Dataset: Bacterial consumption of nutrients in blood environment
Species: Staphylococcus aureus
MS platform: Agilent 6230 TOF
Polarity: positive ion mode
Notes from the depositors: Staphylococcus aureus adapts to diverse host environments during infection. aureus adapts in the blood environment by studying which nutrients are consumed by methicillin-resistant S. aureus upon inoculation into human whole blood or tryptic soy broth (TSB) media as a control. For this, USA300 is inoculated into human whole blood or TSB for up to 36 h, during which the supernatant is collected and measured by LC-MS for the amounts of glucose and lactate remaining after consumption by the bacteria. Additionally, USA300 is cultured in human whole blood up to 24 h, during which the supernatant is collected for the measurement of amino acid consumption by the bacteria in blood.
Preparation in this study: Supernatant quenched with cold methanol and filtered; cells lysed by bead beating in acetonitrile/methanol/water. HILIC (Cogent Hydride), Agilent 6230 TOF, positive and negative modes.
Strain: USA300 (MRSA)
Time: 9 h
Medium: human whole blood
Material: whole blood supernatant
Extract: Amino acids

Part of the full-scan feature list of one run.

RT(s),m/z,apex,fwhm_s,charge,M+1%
951,203.059,1.8e4,28,-,-
951,182.069,1.7e4,9,-,-
951,337.054,1.1e4,70,-,-
951,322.243,6.8e3,6,-,-
952,223.090,1.2e4,9,-,-
952,287.082,8.1e3,12,-,-
952,276.998,6.9e3,17,-,-
953,216.077,8.3e3,13,-,-
954,199.019,2.8e4,12,-,-
954,305.111,1.2e4,68,-,-
954,399.247,7.8e3,48,-,-
956,352.961,7.1e3,29,-,-
956,345.010,6.7e3,13,-,-
956,276.994,6.7e3,43,-,-
957,293.106,1.9e4,116,-,-
959,276.079,8.2e3,10,-,-
959,191.052,6.6e3,9,-,-
960,200.024,1.3e4,10,-,-
960,327.075,9.7e3,25,-,-
960,204.028,8.1e3,9,-,-
961,246.062,2.2e4,248,-,-
961,76.037,1.6e4,12,-,-
961,232.104,1.1e4,16,-,-
961,175.026,1.0e4,6,-,-
962,203.062,1.7e4,9,-,-
962,321.027,8.3e3,57,-,-
963,233.065,1.6e4,14,-,-
964,322.190,1.6e4,16,-,-
964,84.995,1.3e4,11,-,-
964,248.084,1.2e4,18,-,-
965,199.015,2.7e4,35,-,-
965,134.085,2.1e4,192,-,-
965,271.102,1.6e4,7,-,-
965,273.078,9.2e3,12,-,-
966,76.035,1.6e4,13,-,-
966,112.549,1.0e4,8,-,-
966,175.028,9.3e3,15,-,-
966,315.025,8.5e3,18,-,-
966,172.085,8.1e3,8,-,-
966,189.058,7.0e3,5,-,-
967,113.047,9.1e3,77,-,-
967,104.059,8.0e3,11,-,-
967,219.136,6.7e3,12,-,-
969,241.100,3.5e4,31,-,-
969,291.094,1.1e4,93,-,-
969,352.957,7.8e3,18,-,-
969,316.976,6.7e3,25,-,-
970,170.076,1.2e4,59,-,-
970,307.121,1.1e4,91,-,-
971,232.101,1.0e4,7,-,-
971,56.976,1.0e4,23,-,-
971,319.136,7.6e3,10,-,-
971,199.128,6.9e3,25,-,-
972,215.107,1.6e4,45,-,-
973,322.242,7.6e3,9,-,-
974,279.091,1.2e4,100,-,-
974,362.982,6.8e3,20,-,-
974,960.966,6.8e3,43,-,-
975,241.096,3.5e4,13,-,-
975,262.083,1.1e4,21,-,-
976,322.184,1.6e4,17,-,-
976,287.085,1.1e4,16,-,-
976,285.097,1.0e4,23,-,-
977,233.056,1.7e4,7,-,-
977,142.070,1.0e4,26,-,-
978,159.007,1.9e4,72,-,-
978,199.076,8.6e3,9,-,-
978,293.041,6.6e3,58,-,-
979,237.104,1.3e4,23,-,-
979,335.039,9.3e3,15,-,-
979,104.064,7.5e3,15,-,-
980,84.995,1.2e4,7,-,-
980,172.030,1.1e4,18,-,-
980,276.081,7.9e3,11,-,-
980,147.001,7.1e3,24,-,-
980,345.016,7.0e3,30,-,-
981,203.062,1.8e4,50,-,-
981,175.032,8.4e3,17,-,-
981,189.062,6.9e3,13,-,-
982,200.049,1.3e4,18,-,-
983,335.036,9.8e3,35,-,-
983,272.094,9.2e3,19,-,-
983,199.128,8.1e3,11,-,-
984,322.184,1.6e4,16,-,-
984,251.113,9.2e3,12,-,-
984,322.243,7.4e3,16,-,-
985,248.081,1.2e4,10,-,-
985,98.095,6.9e3,249,-,-
987,178.125,9.2e3,8,-,-
987,199.127,8.4e3,73,-,-
987,315.033,8.2e3,12,-,-
988,182.103,2.3e4,73,-,-
988,232.103,1.0e4,20,-,-
988,302.966,9.0e3,16,-,-
988,315.026,8.3e3,8,-,-
988,352.956,7.4e3,15,-,-
989,316.977,6.7e3,25,-,-
989,254.099,6.7e3,21,-,-
990,228.095,2.5e4,7,-,-
990,146.575,6.9e3,25,-,-
991,204.125,7.0e3,20,-,-
991,212.098,6.9e3,19,-,-
992,172.083,8.2e3,27,-,-
993,112.553,1.4e4,95,-,-
993,273.072,8.7e3,8,-,-
994,233.066,1.6e4,8,-,-
995,221.112,2.2e4,8,-,-
995,108.106,9.3e3,74,-,-
996,215.107,1.5e4,20,-,-
996,232.105,1.1e4,9,-,-
996,192.059,1.0e4,21,-,-
996,147.002,7.0e3,5,-,-
997,200.051,1.3e4,11,-,-
997,209.184,7.4e3,36,-,-
998,229.053,1.7e4,217,-,-
998,56.977,8.7e3,9,-,-
998,276.081,8.2e3,25,-,-
998,189.058,7.7e3,17,-,-
999,84.995,1.3e4,17,-,-
1000,262.087,1.2e4,16,-,-
1000,273.079,8.8e3,31,-,-
1002,315.030,9.4e3,40,-,-
1002,212.100,6.8e3,13,-,-
1003,322.189,1.7e4,14,-,-
1003,362.979,7.3e3,13,-,-
1004,172.086,9.0e3,31,-,-
1005,287.092,1.4e4,224,-,-
1005,291.097,9.0e3,9,-,-
1006,175.026,7.9e3,9,-,-
1008,142.071,8.9e3,41,-,-
1008,399.245,8.7e3,43,-,-
1011,204.024,8.7e3,57,-,-
1011,216.080,8.0e3,10,-,-
1011,254.102,7.6e3,19,-,-
1012,76.036,1.6e4,35,-,-
1012,233.072,1.5e4,15,-,-
1012,262.085,1.1e4,18,-,-
1012,302.968,8.5e3,10,-,-
1013,251.112,1.1e4,25,-,-
1014,178.118,8.6e3,10,-,-
1014,189.060,7.3e3,17,-,-
1014,147.003,6.6e3,13,-,-
1015,178.123,8.6e3,37,-,-
1015,191.061,8.2e3,13,-,-
1016,104.061,6.8e3,22,-,-
1017,413.227,8.6e3,98,-,-
1018,248.081,1.3e4,35,-,-
1019,171.078,1.1e4,10,-,-
1019,235.098,9.3e3,12,-,-
1019,113.048,8.4e3,23,-,-
1019,319.137,8.0e3,53,-,-
1020,270.109,1.4e4,62,-,-
1020,192.058,1.1e4,13,-,-
1021,127.068,3.0e4,28,-,-
1021,199.083,8.4e3,15,-,-
1021,316.976,6.7e3,12,-,-
1022,132.081,3.2e4,43,-,-
1025,104.100,1.4e4,7,-,-
1025,281.125,7.1e3,14,-,-
1025,520.345,7.0e3,16,-,-
1025,147.001,6.7e3,25,-,-
1026,224.013,1.8e4,447,-,-
1026,223.097,1.7e4,75,-,-
1026,172.030,1.2e4,59,-,-
1027,311.147,9.0e3,38,-,-
1027,179.541,8.6e3,73,-,-
1028,84.995,1.3e4,24,-,-
1028,171.083,1.3e4,14,-,-
1028,321.030,8.4e3,8,-,-
1029,212.100,7.5e3,22,-,-
1029,254.107,7.4e3,5,-,-
1031,200.050,1.2e4,25,-,-
1031,272.097,1.0e4,34,-,-
1031,204.022,8.4e3,13,-,-
1031,316.987,7.3e3,10,-,-
1032,221.116,2.2e4,11,-,-
1032,159.005,1.8e4,37,-,-
1032,249.092,1.1e4,90,-,-
1032,219.139,6.7e3,21,-,-
1032,313.161,6.7e3,43,-,-
1033,127.045,3.3e4,10,-,-
1033,132.074,2.7e4,5,-,-
1033,132.102,1.8e4,5,-,-
1033,262.081,1.2e4,26,-,-
1033,199.080,9.3e3,15,-,-
1033,209.185,7.4e3,28,-,-
1033,293.041,6.6e3,25,-,-
1034,285.109,1.2e4,48,-,-
1034,146.574,6.8e3,67,-,-
1035,295.136,1.1e4,27,-,-
1035,172.086,9.2e3,13,-,-
1035,216.081,7.1e3,14,-,-
1036,112.554,1.1e4,17,-,-
1037,337.049,1.0e4,11,-,-
1038,369.065,6.6e3,60,-,-
1039,219.056,9.1e3,153,-,-
1039,204.025,8.1e3,36,-,-
1040,311.148,1.0e4,16,-,-
1040,236.110,8.8e3,10,-,-
1040,254.104,7.9e3,8,-,-
1041,315.030,9.5e3,7,-,-
1041,199.125,8.7e3,10,-,-
1041,280.161,7.5e3,9,-,-
1042,241.088,3.3e4,16,-,-
1042,291.096,1.1e4,37,-,-
1043,199.085,8.9e3,11,-,-
1043,189.063,7.1e3,9,-,-
1044,213.108,1.6e4,50,-,-
1044,248.081,1.2e4,8,-,-
1044,189.061,7.9e3,26,-,-
1045,127.031,3.4e4,17,-,-
1045,251.114,1.6e4,29,-,-
1046,235.165,6.6e3,10,-,-
1047,228.097,2.6e4,128,-,-
1047,307.118,1.1e4,14,-,-
1047,142.069,1.0e4,16,-,-
1047,277.098,9.7e3,113,-,-
1047,352.957,7.4e3,59,-,-
1047,319.135,6.8e3,8,-,-
1048,315.025,8.8e3,5,-,-
1049,281.127,8.3e3,19,-,-
1050,266.104,7.5e3,6,-,-
1052,200.006,1.9e4,336,-,-
1052,293.041,6.7e3,5,-,-
1053,171.087,1.5e4,20,-,-
1053,279.094,1.2e4,20,-,-
1053,305.113,1.2e4,53,-,-
1054,315.030,8.9e3,10,-,-
1055,147.001,7.3e3,23,-,-
1055,266.110,6.6e3,7,-,-
1056,112.554,1.2e4,9,-,-
1056,219.056,9.1e3,19,-,-
1057,221.112,2.4e4,49,-,-
1057,285.107,1.2e4,17,-,-
1057,104.060,7.7e3,21,-,-
1057,362.978,7.0e3,22,-,-
1057,240.120,6.7e3,35,-,-
1058,104.105,1.4e4,47,-,-
1058,276.087,9.4e3,20,-,-
1059,171.090,1.6e4,4,-,-
1059,232.104,1.4e4,81,-,-
1059,224.103,7.9e3,8,-,-
1059,313.160,7.6e3,19,-,-
1060,248.084,1.3e4,44,-,-
1061,322.184,1.7e4,71,-,-
1063,142.068,9.4e3,5,-,-
1063,212.104,8.0e3,18,-,-
1063,399.243,7.2e3,33,-,-
1065,132.081,3.3e4,131,-,-
1065,305.113,1.1e4,9,-,-
1065,313.994,9.4e3,19,-,-
1065,369.990,7.3e3,211,-,-
1067,178.119,8.8e3,10,-,-
1067,104.062,7.2e3,10,-,-
1068,127.031,3.5e4,13,-,-
1068,293.116,1.7e4,10,-,-
1068,262.087,1.3e4,30,-,-
1068,276.089,8.5e3,10,-,-
1068,199.128,8.4e3,33,-,-
1069,272.100,9.9e3,38,-,-
1069,273.082,9.7e3,6,-,-
1069,209.184,7.6e3,32,-,-
1070,150.122,9.4e3,23,-,-
1070,219.137,7.1e3,24,-,-
1071,229.113,1.8e4,11,-,-
1071,270.111,1.4e4,76,-,-
1072,248.080,1.2e4,12,-,-
1072,212.102,8.5e3,15,-,-
1072,77.508,7.7e3,480,-,-
1073,182.105,2.4e4,131,-,-
1073,203.062,1.9e4,73,-,-
1073,285.113,1.2e4,20,-,-
1073,313.999,1.1e4,12,-,-
1073,204.021,9.4e3,11,-,-
1074,311.151,1.4e4,10,-,-
1074,305.110,1.2e4,6,-,-
1074,277.102,1.1e4,27,-,-
1074,234.110,1.0e4,18,-,-
1074,319.138,8.9e3,25,-,-
1074,315.033,8.4e3,11,-,-
1074,281.126,8.0e3,9,-,-
1076,171.088,1.7e4,29,-,-
1076,179.539,8.4e3,27,-,-
1076,520.343,7.8e3,77,-,-
1077,204.025,8.3e3,12,-,-
1077,154.072,7.0e3,146,-,-
1077,147.000,6.6e3,12,-,-
1077,189.064,6.6e3,9,-,-
1078,84.995,1.3e4,41,-,-
1078,112.553,1.2e4,24,-,-
1078,178.125,8.9e3,15,-,-
1078,302.969,8.7e3,11,-,-
1078,319.139,8.2e3,46,-,-
1078,146.575,7.3e3,7,-,-
1078,179.543,6.9e3,10,-,-
1079,200.049,1.2e4,20,-,-
1079,240.124,8.7e3,40,-,-
1079,113.048,8.2e3,41,-,-
1080,159.004,1.5e4,16,-,-
1080,280.164,8.8e3,10,-,-
1080,294.019,6.6e3,10,-,-
1081,233.074,1.5e4,48,-,-
1081,232.103,1.4e4,9,-,-
1081,272.100,9.2e3,7,-,-
1082,254.107,8.3e3,35,-,-
1083,279.098,1.2e4,10,-,-
1083,291.099,1.0e4,28,-,-
1084,307.122,1.2e4,45,-,-
1084,224.103,7.1e3,22,-,-
1085,223.100,2.0e4,65,-,-
1085,293.112,1.6e4,11,-,-
1085,291.096,1.0e4,12,-,-
1085,272.097,9.8e3,9,-,-
1085,216.086,7.4e3,15,-,-
1086,200.049,1.4e4,21,-,-
1086,315.026,8.6e3,11,-,-
1086,218.146,6.8e3,9,-,-
1087,302.973,8.0e3,10,-,-
1087,316.978,7.0e3,8,-,-
1088,150.124,1.1e4,49,-,-
1088,192.061,9.5e3,7,-,-
1089,170.076,1.4e4,116,-,-
1089,104.105,1.4e4,51,-,-
1090,263.087,1.9e4,256,-,-
1090,248.085,1.3e4,16,-,-
1090,189.059,7.4e3,10,-,-
1090,175.030,7.3e3,6,-,-
1091,268.124,8.9e3,80,-,-
1091,113.047,8.3e3,11,-,-
1091,204.022,7.8e3,9,-,-
1092,322.189,1.8e4,16,-,-
1093,281.128,1.0e4,18,-,-
1094,68.020,7.8e3,108,-,-
1094,254.112,7.8e3,22,-,-
1094,453.214,7.0e3,424,-,-
1094,276.214,6.7e3,53,-,-
1095,171.090,1.7e4,26,-,-
1095,212.106,7.6e3,17,-,-
1096,302.972,7.5e3,8,-,-
1097,232.108,1.3e4,4,-,-
1097,199.086,9.5e3,6,-,-
1097,209.184,7.3e3,22,-,-
1098,56.975,1.2e4,150,-,-
1099,233.076,1.5e4,19,-,-
1100,213.108,1.7e4,103,-,-
1100,142.072,9.3e3,25,-,-
1100,216.088,8.8e3,8,-,-
1100,280.161,8.7e3,14,-,-
1100,178.121,8.6e3,12,-,-
1100,254.106,7.8e3,10,-,-
1101,112.554,1.3e4,15,-,-
1102,270.115,1.3e4,6,-,-
1102,113.048,7.8e3,13,-,-
1102,235.164,7.6e3,9,-,-
1102,176.139,7.0e3,143,-,-
1102,294.015,6.8e3,8,-,-
1103,314.001,1.0e4,28,-,-
1103,276.088,8.8e3,22,-,-
1103,219.056,8.4e3,68,-,-
1103,212.102,7.7e3,5,-,-
1103,189.058,7.1e3,11,-,-
1104,241.093,3.4e4,57,-,-
1104,278.208,1.9e4,19,-,-
1104,311.155,1.6e4,59,-,-
1104,262.089,1.2e4,7,-,-
1104,179.541,8.3e3,15,-,-
1104,219.138,8.0e3,32,-,-
1106,315.030,9.4e3,12,-,-
1107,279.103,1.2e4,22,-,-
1107,277.103,9.7e3,33,-,-
1107,104.060,8.2e3,39,-,-
1107,212.105,7.5e3,12,-,-
1107,490.225,6.6e3,127,-,-
1108,240.125,8.2e3,22,-,-
1108,323.174,7.1e3,39,-,-
1109,204.023,8.7e3,4,-,-
1109,172.090,8.5e3,7,-,-
1109,150.571,8.2e3,168,-,-
1109,175.031,7.2e3,15,-,-
1109,159.080,6.9e3,12,-,-
1110,224.107,7.5e3,22,-,-
1111,92.531,8.4e3,98,-,-
1111,399.244,8.1e3,62,-,-
1112,235.103,1.3e4,40,-,-
1112,281.136,9.9e3,9,-,-
1113,293.114,1.7e4,23,-,-
1113,262.086,1.1e4,12,-,-
1113,280.157,8.0e3,17,-,-
1114,223.100,1.9e4,37,-,-
1114,224.104,7.5e3,18,-,-
1114,783.496,6.6e3,506,-,-
1115,293.122,1.8e4,12,-,-
1115,232.103,1.4e4,7,-,-
1115,175.028,7.9e3,6,-,-
1115,321.027,7.4e3,42,-,-
1116,311.157,1.6e4,9,-,-
1116,178.122,9.3e3,19,-,-
1117,305.113,1.1e4,44,-,-
1117,315.023,8.4e3,6,-,-
1117,322.241,7.9e3,6,-,-
